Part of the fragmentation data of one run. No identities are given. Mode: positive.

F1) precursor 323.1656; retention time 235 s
96.0822; 0.11
122.0618; 0.05
124.0776; 1.00
136.0779; 0.05
138.0934; 0.12
166.0885; 0.14
306.1405; 0.04

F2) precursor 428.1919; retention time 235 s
126.0927; 0.04
136.0778; 0.60
145.0728; 0.04
164.0731; 1.00
182.0839; 0.84
375.4639; 0.04

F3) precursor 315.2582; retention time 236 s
55.0552; 0.15
57.0710; 0.10
67.0554; 0.15
69.0709; 0.32
79.0553; 0.10
81.0711; 0.22
88.9508; 0.06
93.0714; 0.30
95.0869; 0.19
97.0662; 0.18
97.1027; 0.17
107.0872; 0.09
111.1186; 0.10
121.1031; 0.56
139.1140; 0.68
149.0985; 0.12
157.1241; 0.07
160.1102; 0.07
180.1966; 0.06
185.1202; 0.12
203.1308; 1.00
259.1943; 0.58
269.1037; 0.17

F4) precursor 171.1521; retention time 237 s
55.0554; 0.22
71.9305; 0.05
72.0455; 1.00
83.0868; 0.27
89.0723; 0.73
89.9414; 0.08
93.0714; 0.05
100.1135; 0.07
107.9521; 0.04
111.0822; 0.10
125.0980; 0.09
130.9684; 0.09
148.9794; 0.15
171.1518; 0.91

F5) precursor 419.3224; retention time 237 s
57.0710; 0.54
71.0866; 1.00
85.1024; 0.55
86.0975; 0.04
127.1500; 0.09
149.0257; 0.90

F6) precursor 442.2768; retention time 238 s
72.0818; 0.72
84.0818; 0.06
100.0772; 0.04
102.0928; 0.12
107.0507; 0.84
112.1136; 0.05
149.0618; 0.10
153.8246; 0.04
205.1360; 0.19
206.1207; 0.94
209.9227; 0.04
220.1363; 0.05
276.2107; 0.06
277.1944; 0.04
334.7328; 0.05
425.2502; 0.07
442.2758; 1.00

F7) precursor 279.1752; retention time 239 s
57.0709; 0.04
86.0977; 0.23
92.0508; 0.11
108.0460; 0.15
120.0826; 1.00
124.0888; 0.20
149.0256; 0.84
156.0137; 0.12
173.0540; 0.05
201.0494; 0.16
204.0470; 0.23
219.0598; 0.24
279.1741; 0.06

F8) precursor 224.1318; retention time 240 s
58.0662; 0.14
60.0820; 0.07
77.0396; 0.03
79.0553; 0.20
91.0556; 0.20
93.0713; 0.66
95.0505; 0.06
113.9655; 0.03
119.0508; 0.11
121.0667; 0.23
155.9767; 0.04
165.0571; 0.38
200.9751; 0.04
224.1313; 1.00

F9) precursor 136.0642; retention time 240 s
91.0071; 0.01
91.0555; 0.18
94.0666; 0.02
118.0669; 0.12
119.0369; 0.04
119.0507; 0.02
136.0638; 1.00

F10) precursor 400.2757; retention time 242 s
85.0660; 0.09
105.0718; 0.06
119.0876; 0.07
131.0875; 0.09
143.0875; 0.08
145.1029; 0.10
157.1035; 0.08
169.1037; 0.09
183.1190; 0.06
185.1344; 0.05
193.1031; 0.05
195.1207; 0.06
197.1364; 0.05
209.1348; 0.10
227.1454; 0.07
253.1622; 0.15
269.1935; 0.14
271.1729; 0.11
293.1947; 0.10
301.2984; 0.05
311.2043; 0.18
312.8936; 0.05
329.2168; 0.15
347.2263; 1.00

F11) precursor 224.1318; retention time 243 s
58.0662; 0.17
60.0818; 0.08
77.0397; 0.03
79.0554; 0.23
91.0555; 0.21
93.0713; 0.71
95.0504; 0.05
103.0559; 0.04
113.9653; 0.05
119.0509; 0.10
121.0666; 0.23
155.9767; 0.05
165.0570; 0.40
200.9754; 0.05
224.1313; 1.00

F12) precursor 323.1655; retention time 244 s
96.0821; 0.06
122.0618; 0.04
124.0775; 0.44
136.0777; 0.53
138.0934; 0.12
164.0730; 1.00
182.0838; 0.76

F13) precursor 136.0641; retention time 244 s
91.0556; 0.18
105.0714; 0.01
118.0670; 0.13
119.0371; 0.06
119.0508; 0.03
136.0638; 1.00

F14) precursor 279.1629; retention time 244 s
92.0509; 0.09
108.0458; 0.11
120.0826; 0.10
124.0890; 0.14
149.0255; 1.00
156.0138; 0.06
173.0540; 0.04
201.0495; 0.19
204.0468; 0.16
219.0597; 0.27

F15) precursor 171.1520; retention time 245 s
55.0552; 0.31
69.0708; 0.07
72.0455; 1.00
81.0711; 0.04
83.0867; 0.38
86.0978; 0.05
89.0722; 0.84
89.9411; 0.07
93.0714; 0.08
107.0871; 0.10
107.9518; 0.07
111.0822; 0.28
125.0981; 0.23
130.9677; 0.07
148.9791; 0.15
153.0926; 0.06
171.1516; 0.98

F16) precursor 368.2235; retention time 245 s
124.0777; 0.28
136.0777; 0.35
164.0730; 0.98
182.0838; 1.00
323.1648; 0.09

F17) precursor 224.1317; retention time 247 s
53.0396; 0.03
58.0662; 0.15
60.0818; 0.08
79.0553; 0.22
91.0555; 0.22
93.0713; 0.72
95.0506; 0.04
113.9655; 0.05
119.0511; 0.07
121.0666; 0.24
155.9770; 0.03
165.0572; 0.46
177.9593; 0.03
200.9762; 0.04
224.1313; 1.00

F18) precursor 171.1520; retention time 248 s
55.0553; 0.35
69.0710; 0.12
72.0455; 1.00
83.0867; 0.35
89.0723; 0.98
89.9411; 0.12
93.0711; 0.10
100.1134; 0.07
107.0869; 0.08
107.9519; 0.04
111.0821; 0.26
125.0978; 0.19
130.9682; 0.05
142.1484; 0.04
148.9794; 0.15
171.1517; 0.98

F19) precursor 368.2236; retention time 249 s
96.0821; 0.05
124.0775; 0.18
136.0778; 0.35
164.0730; 0.86
182.0839; 1.00
323.1652; 0.05

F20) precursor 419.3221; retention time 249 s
57.0710; 0.43
71.0866; 1.00
85.1024; 0.55
121.0303; 0.05
127.1501; 0.08
149.0255; 0.86

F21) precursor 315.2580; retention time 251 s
55.0554; 0.11
57.0708; 0.08
67.0553; 0.11
69.0709; 0.29
79.0554; 0.12
81.0712; 0.30
83.0501; 0.05
86.0978; 0.05
93.0712; 0.20
95.0870; 0.15
97.0662; 0.07
97.1026; 0.17
98.0197; 0.06
107.0872; 0.07
111.1180; 0.06
121.1029; 0.44
131.0880; 0.05
139.1138; 0.51
145.0157; 0.06
149.0985; 0.09
185.1201; 0.13
203.1308; 1.00
259.1947; 0.34
269.1035; 0.10

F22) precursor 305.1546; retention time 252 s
94.0665; 0.06
122.0619; 0.06
124.0778; 0.09
136.0778; 0.87
138.0937; 0.05
152.0729; 0.06
164.0730; 1.00
166.0884; 0.05
182.0841; 0.25
287.1429; 0.09

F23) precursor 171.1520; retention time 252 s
55.0554; 0.29
69.0710; 0.08
72.0455; 1.00
83.0868; 0.29
89.0723; 0.78
89.9414; 0.05
93.0715; 0.08
107.0872; 0.07
111.0820; 0.18
125.0977; 0.14
130.9682; 0.07
148.9795; 0.14
171.1516; 0.80

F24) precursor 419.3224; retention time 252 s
57.0710; 0.51
71.0866; 1.00
85.1024; 0.50
127.1502; 0.06
149.0255; 0.89

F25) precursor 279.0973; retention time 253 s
57.0708; 0.06
86.0975; 0.04
92.0509; 0.06
108.0459; 0.09
120.0828; 0.04
124.0888; 0.12
149.0256; 1.00
156.0134; 0.05
173.0543; 0.04
201.0492; 0.19
204.0466; 0.15
219.0602; 0.28
279.0970; 0.97

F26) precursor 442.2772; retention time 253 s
68.8973; 0.04
72.0819; 0.67
84.0819; 0.05
86.0980; 0.05
100.0773; 0.04
107.0508; 0.60
112.1137; 0.08
149.0619; 0.10
205.1370; 0.15
206.1204; 0.86
219.7685; 0.04
276.2099; 0.08
277.1960; 0.07
442.2762; 1.00

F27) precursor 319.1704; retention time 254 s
96.0823; 0.05
124.0776; 0.34
150.0936; 1.00
178.0889; 0.16
195.0921; 0.26
196.0994; 0.15
274.1479; 0.07
301.1599; 0.24
302.1417; 0.06
319.1697; 0.84

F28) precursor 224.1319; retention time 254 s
58.0662; 0.15
60.0818; 0.09
79.0554; 0.26
91.0555; 0.22
93.0712; 0.70
95.0505; 0.05
103.0556; 0.03
113.9654; 0.04
119.0511; 0.09
121.0665; 0.26
126.0232; 0.03
141.9605; 0.03
155.9770; 0.04
165.0570; 0.37
200.9759; 0.03
224.1313; 1.00

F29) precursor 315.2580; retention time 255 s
55.0553; 0.15
57.0709; 0.08
67.0554; 0.09
69.0709; 0.35
79.0555; 0.10
81.0710; 0.31
83.0503; 0.09
93.0714; 0.33
95.0869; 0.14
97.0660; 0.15
97.1026; 0.18
111.1181; 0.08
121.1030; 0.63
131.0879; 0.06
133.0667; 0.08
139.1136; 0.51
149.0977; 0.09
185.1199; 0.07
187.9336; 0.07
203.1309; 1.00
252.7161; 0.06
259.1942; 0.52
269.1052; 0.14

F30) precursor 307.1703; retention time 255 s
122.0618; 0.05
124.0776; 0.12
126.0936; 0.06
136.0778; 0.52
138.0935; 0.50
152.0728; 0.16
164.0730; 1.00
166.0883; 0.04
170.0826; 0.08
182.0841; 0.28
289.1593; 0.09
307.1682; 0.07

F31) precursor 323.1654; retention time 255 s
96.0820; 0.06
122.0619; 0.05
124.0777; 0.32
136.0777; 0.59
138.0933; 0.04
164.0730; 1.00
182.0840; 0.80
305.1530; 0.04

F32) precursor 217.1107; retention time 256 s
55.0553; 0.40
67.9428; 0.04
72.0820; 0.04
83.0504; 0.56
89.0611; 0.23
101.0614; 0.25
111.0458; 1.00
113.0616; 0.06
127.0779; 0.05
129.0564; 0.14
155.0727; 0.97
173.0835; 0.88
199.0999; 0.08
217.1099; 0.76

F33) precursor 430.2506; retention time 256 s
55.0189; 0.05
81.0710; 0.31
84.0821; 0.22
87.0454; 0.08
99.0456; 0.44
102.0929; 0.20
115.0407; 0.33
123.1187; 0.37
159.0676; 0.49
216.1263; 1.00
430.2495; 0.64

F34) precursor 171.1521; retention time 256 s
55.0552; 0.29
69.0710; 0.07
72.0455; 1.00
81.0711; 0.05
83.0868; 0.28
89.0722; 0.86
89.9412; 0.09
93.0714; 0.06
100.1132; 0.04
107.0870; 0.05
107.9523; 0.04
111.0822; 0.18
125.0982; 0.13
130.9684; 0.11
148.9791; 0.15
153.0930; 0.04
171.1518; 0.90

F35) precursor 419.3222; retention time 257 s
57.0710; 0.52
71.0866; 1.00
85.1024; 0.60
121.0301; 0.04
127.1498; 0.09
149.0256; 0.73

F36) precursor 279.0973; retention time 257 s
57.0709; 0.05
86.0975; 0.04
92.0509; 0.06
108.0459; 0.07
121.0302; 0.05
124.0890; 0.07
149.0255; 1.00
156.0135; 0.05
173.0541; 0.06
201.0494; 0.23
204.0475; 0.11
219.0603; 0.28
279.0970; 0.81

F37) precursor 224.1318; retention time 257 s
58.0662; 0.12
60.0819; 0.09
79.0554; 0.23
91.0555; 0.20
93.0713; 0.72
95.0506; 0.06
103.0557; 0.03
113.9655; 0.03
119.0509; 0.08
121.0666; 0.23
155.9772; 0.05
165.0570; 0.41
200.9748; 0.03
224.1314; 1.00

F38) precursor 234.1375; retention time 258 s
55.0554; 0.12
83.0504; 0.20
83.9768; 0.04
88.0228; 0.09
101.0614; 0.10
105.8807; 0.05
111.0457; 0.49
118.0660; 0.06
155.0727; 0.45
173.0837; 0.44
199.0987; 0.06
217.1100; 1.00
221.0246; 0.06

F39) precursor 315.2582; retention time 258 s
55.0554; 0.11
57.0711; 0.11
67.0552; 0.13
69.0709; 0.35
79.0552; 0.14
81.0710; 0.23
83.0502; 0.08
93.0713; 0.22
95.0870; 0.13
97.0662; 0.13
97.1024; 0.14
105.0719; 0.08
107.0870; 0.10
110.1009; 0.05
121.1029; 0.44
125.0426; 0.05
133.0665; 0.07
139.1137; 0.51
149.0984; 0.09
157.1239; 0.08
160.0402; 0.05
167.1091; 0.08
185.1199; 0.07
203.1310; 1.00
259.1945; 0.41
269.1034; 0.17

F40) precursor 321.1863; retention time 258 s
55.0554; 0.26
83.0867; 0.37
108.0825; 0.09
126.0932; 0.30
132.0830; 0.10
136.0779; 0.10
150.0936; 0.11
178.0891; 0.29
180.1042; 0.14
196.0997; 1.00
321.1853; 0.97

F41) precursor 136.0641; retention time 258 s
50.9376; 0.01
55.9351; 0.01
65.0070; 0.01
91.0556; 0.21
93.0713; 0.01
94.0663; 0.01
95.8736; 0.01
118.0669; 0.12
119.0371; 0.03
119.0507; 0.03
136.0639; 1.00

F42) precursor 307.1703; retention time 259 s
124.0776; 0.19
126.0932; 0.06
136.0777; 0.58
138.0934; 0.46
152.0728; 0.15
164.0729; 1.00
166.0887; 0.07
170.0836; 0.04
182.0839; 0.27
289.1584; 0.06

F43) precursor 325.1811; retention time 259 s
55.0553; 0.05
83.0867; 0.07
126.0933; 0.06
136.0778; 0.63
164.0730; 1.00
182.0839; 0.74

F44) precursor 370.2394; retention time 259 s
55.0553; 0.05
136.0777; 0.40
164.0730; 0.94
166.0886; 0.04
182.0839; 1.00

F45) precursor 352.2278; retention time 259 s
124.0775; 0.16
126.0932; 0.05
136.0778; 0.39
138.0934; 0.44
152.0728; 0.16
164.0730; 1.00
166.0886; 0.07
170.0836; 0.06
182.0840; 0.23
184.0992; 0.07
289.1586; 0.18
307.1696; 0.30

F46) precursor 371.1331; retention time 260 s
106.0668; 0.12
136.0779; 0.26
137.0810; 0.06
148.0777; 0.23
164.0729; 0.51
165.0764; 0.16
166.0888; 1.00
182.0839; 0.54
183.0875; 0.15
273.1633; 0.04
291.1740; 0.14

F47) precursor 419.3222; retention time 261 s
57.0710; 0.64
71.0866; 1.00
85.1024; 0.52
127.1500; 0.07
149.0256; 0.95

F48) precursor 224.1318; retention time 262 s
58.0662; 0.14
60.0819; 0.07
77.0398; 0.04
79.0554; 0.25
91.0555; 0.18
93.0713; 0.70
95.0505; 0.06
103.0558; 0.04
113.9652; 0.06
119.0509; 0.10
121.0668; 0.20
141.9607; 0.04
155.9770; 0.04
159.9714; 0.03
165.0572; 0.38
200.9754; 0.05
224.1314; 1.00

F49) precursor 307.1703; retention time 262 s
96.0822; 0.08
124.0776; 0.43
126.0932; 0.06
136.0777; 0.49
138.0934; 0.43
152.0729; 0.12
164.0730; 1.00
166.0887; 0.17
182.0839; 0.27
184.0995; 0.09
289.1594; 0.05

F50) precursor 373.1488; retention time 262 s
55.0553; 0.08
83.0868; 0.14
108.0824; 0.75
126.0935; 0.12
150.0934; 0.38
166.0890; 0.05
168.1043; 1.00
275.1784; 0.14
293.1903; 0.51

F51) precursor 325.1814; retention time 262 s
55.0554; 0.08
83.0866; 0.07
124.0777; 0.04
126.0934; 0.05
136.0778; 0.61
164.0730; 1.00
182.0839; 0.81

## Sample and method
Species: Mus musculus
Mass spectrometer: Q Exactive
Project: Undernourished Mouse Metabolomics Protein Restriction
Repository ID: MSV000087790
